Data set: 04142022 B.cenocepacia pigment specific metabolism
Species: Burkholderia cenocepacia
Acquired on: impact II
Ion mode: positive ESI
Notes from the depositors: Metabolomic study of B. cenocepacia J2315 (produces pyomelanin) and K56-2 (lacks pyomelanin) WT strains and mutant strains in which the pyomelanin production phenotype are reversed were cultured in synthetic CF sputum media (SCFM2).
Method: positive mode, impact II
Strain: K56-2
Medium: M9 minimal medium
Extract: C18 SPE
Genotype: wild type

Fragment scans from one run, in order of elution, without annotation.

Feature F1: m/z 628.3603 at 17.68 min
628.359 = 100%; 598.362 = 86%; 568.364 = 74%; 599.364 = 22%; 569.367 = 19%; 401.247 = 19%; 297.127 = 16%; 296.119 = 16%; 325.158 = 16%; 324.149 = 14%

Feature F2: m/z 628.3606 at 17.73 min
628.359 = 100%; 598.362 = 83%; 568.363 = 72%; 599.364 = 28%; 569.368 = 23%; 401.246 = 22%; 296.118 = 18%; 297.125 = 18%; 325.156 = 16%; 240.232 = 14%

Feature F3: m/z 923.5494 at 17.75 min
923.545 = 100%; 921.542 = 12%; 337.119 = 11%; 338.124 = 8%; 250.177 = 8%; 336.111 = 8%; 368.125 = 6%; 265.188 = 6%; 256.060 = 6%; 248.162 = 5%

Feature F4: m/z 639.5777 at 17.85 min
272.245 = 100%; 185.177 = 30%; 273.249 = 15%; 255.243 = 15%; 142.122 = 10%; 73.052 = 8%; 86.060 = 8%; 302.243 = 5%; 229.191 = 4%

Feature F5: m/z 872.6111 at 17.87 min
316.180 = 100%; 599.405 = 94%; 571.374 = 52%; 344.212 = 40%; 600.408 = 32%; 334.191 = 31%; 572.377 = 16%; 362.222 = 16%; 212.200 = 15%; 317.184 = 14%

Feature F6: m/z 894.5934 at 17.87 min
894.590 = 100%; 356.173 = 24%; 708.454 = 12%; 384.204 = 11%; 639.397 = 9%; 425.230 = 8%; 326.175 = 7%; 680.424 = 6%; 443.242 = 6%; 283.121 = 5%

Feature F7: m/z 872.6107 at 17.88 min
316.181 = 100%; 599.406 = 83%; 344.212 = 48%; 571.375 = 45%; 600.409 = 27%; 334.191 = 26%; 317.184 = 16%; 212.201 = 15%; 362.223 = 15%; 572.378 = 14%

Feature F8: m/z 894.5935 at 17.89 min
894.591 = 100%; 356.173 = 26%; 708.457 = 12%; 384.205 = 10%; 425.231 = 9%; 639.399 = 9%; 680.424 = 6%; 326.176 = 6%; 611.368 = 6%; 283.121 = 6%

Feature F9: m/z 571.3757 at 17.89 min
571.375 = 100%; 316.181 = 44%; 212.201 = 34%; 334.191 = 19%; 222.128 = 19%; 127.112 = 17%; 272.180 = 12%; 403.249 = 10%; 144.138 = 10%; 254.169 = 9%

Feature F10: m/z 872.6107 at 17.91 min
316.181 = 100%; 599.406 = 85%; 571.375 = 50%; 344.212 = 49%; 600.409 = 28%; 334.192 = 24%; 317.184 = 17%; 212.201 = 16%; 572.379 = 15%; 362.223 = 14%

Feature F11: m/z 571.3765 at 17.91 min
571.374 = 100%; 316.182 = 49%; 212.201 = 35%; 334.191 = 22%; 222.128 = 21%; 127.112 = 16%; 144.139 = 14%; 272.180 = 14%; 290.191 = 11%; 254.170 = 11%

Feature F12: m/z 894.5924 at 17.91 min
894.592 = 100%; 356.174 = 25%; 384.205 = 12%; 708.457 = 11%; 639.400 = 9%; 425.231 = 8%; 680.424 = 7%; 326.176 = 6%; 283.121 = 6%; 443.243 = 6%

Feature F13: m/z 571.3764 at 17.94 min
571.375 = 100%; 316.181 = 49%; 212.201 = 34%; 334.191 = 21%; 127.112 = 17%; 222.128 = 16%; 272.179 = 15%; 254.169 = 11%; 290.192 = 10%; 144.138 = 10%

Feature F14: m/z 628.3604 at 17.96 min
628.360 = 100%; 598.362 = 81%; 568.364 = 74%; 599.365 = 26%; 569.367 = 22%; 401.247 = 20%; 297.126 = 18%; 325.156 = 16%; 296.120 = 14%; 260.083 = 13%

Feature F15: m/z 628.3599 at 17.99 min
628.360 = 100%; 598.363 = 84%; 568.364 = 72%; 599.365 = 25%; 569.368 = 20%; 325.157 = 19%; 401.246 = 18%; 297.125 = 16%; 260.083 = 14%; 296.119 = 12%

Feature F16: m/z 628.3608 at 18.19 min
628.360 = 100%; 598.362 = 87%; 568.364 = 74%; 599.366 = 31%; 569.366 = 24%; 401.246 = 19%; 296.118 = 16%; 297.125 = 16%; 325.157 = 15%; 240.232 = 15%

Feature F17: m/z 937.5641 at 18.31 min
937.562 = 100%; 350.127 = 8%; 336.112 = 7%; 338.128 = 7%; 351.132 = 7%; 366.154 = 6%; 352.144 = 6%; 264.192 = 6%; 279.204 = 6%; 337.119 = 5%

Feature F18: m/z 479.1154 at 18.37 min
479.115 = 100%; 293.038 = 84%; 303.033 = 46%; 277.043 = 35%; 295.036 = 24%; 195.095 = 17%; 179.064 = 14%; 275.028 = 14%; 305.031 = 13%; 287.038 = 11%

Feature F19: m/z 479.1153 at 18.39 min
479.115 = 100%; 293.038 = 96%; 303.034 = 62%; 277.043 = 42%; 295.036 = 29%; 195.095 = 20%; 305.031 = 19%; 275.027 = 19%; 287.039 = 17%; 179.064 = 17%

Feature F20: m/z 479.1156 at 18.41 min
293.038 = 100%; 479.115 = 87%; 303.034 = 60%; 277.043 = 35%; 295.036 = 29%; 195.095 = 23%; 275.028 = 19%; 305.032 = 18%; 179.065 = 18%; 287.039 = 18%

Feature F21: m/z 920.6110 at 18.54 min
920.608 = 100%; 384.206 = 13%; 706.444 = 8%; 637.385 = 7%; 847.558 = 5%; 354.161 = 5%

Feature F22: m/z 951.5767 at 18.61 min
951.577 = 100%; 949.564 = 20%; 365.148 = 11%; 364.143 = 10%; 366.156 = 8%; 262.214 = 8%; 336.113 = 8%; 396.157 = 7%; 276.194 = 7%; 293.220 = 7%

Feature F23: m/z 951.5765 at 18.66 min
951.579 = 100%; 365.149 = 10%; 949.578 = 9%; 364.142 = 8%; 293.221 = 7%; 366.157 = 7%; 278.210 = 7%; 276.194 = 6%; 338.126 = 6%; 336.111 = 5%

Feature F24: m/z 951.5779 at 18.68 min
951.576 = 100%; 949.579 = 9%; 365.150 = 9%; 364.142 = 8%; 366.156 = 8%; 278.208 = 7%; 336.113 = 6%; 284.092 = 5%; 293.219 = 5%; 396.156 = 5%

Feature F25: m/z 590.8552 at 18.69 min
244.214 = 100%; 157.146 = 32%; 227.211 = 16%; 245.218 = 11%; 274.212 = 10%; 86.060 = 10%; 504.225 = 7%; 114.091 = 7%; 189.138 = 4%

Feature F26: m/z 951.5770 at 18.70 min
951.576 = 100%; 365.149 = 10%; 366.157 = 10%; 364.141 = 8%; 278.210 = 7%; 949.579 = 7%; 293.220 = 6%; 336.112 = 6%; 396.155 = 6%; 337.116 = 6%

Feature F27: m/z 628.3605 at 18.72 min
628.360 = 100%; 598.362 = 91%; 568.364 = 72%; 599.365 = 31%; 569.367 = 22%; 401.246 = 22%; 240.233 = 20%; 344.213 = 19%; 297.126 = 18%; 325.157 = 15%

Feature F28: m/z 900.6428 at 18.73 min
599.407 = 100%; 344.212 = 81%; 316.181 = 49%; 627.438 = 46%; 362.223 = 33%; 600.410 = 32%; 240.232 = 16%; 628.441 = 15%; 334.192 = 14%; 345.215 = 13%

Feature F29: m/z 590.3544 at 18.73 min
244.214 = 100%; 157.146 = 32%; 227.212 = 14%; 245.218 = 14%; 504.224 = 8%; 86.060 = 8%; 274.213 = 6%; 114.092 = 5%; 100.076 = 5%; 158.150 = 5%

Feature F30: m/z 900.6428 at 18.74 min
599.407 = 100%; 344.212 = 86%; 316.181 = 48%; 627.438 = 44%; 600.410 = 32%; 362.223 = 30%; 240.232 = 16%; 628.441 = 16%; 334.192 = 14%; 345.216 = 13%
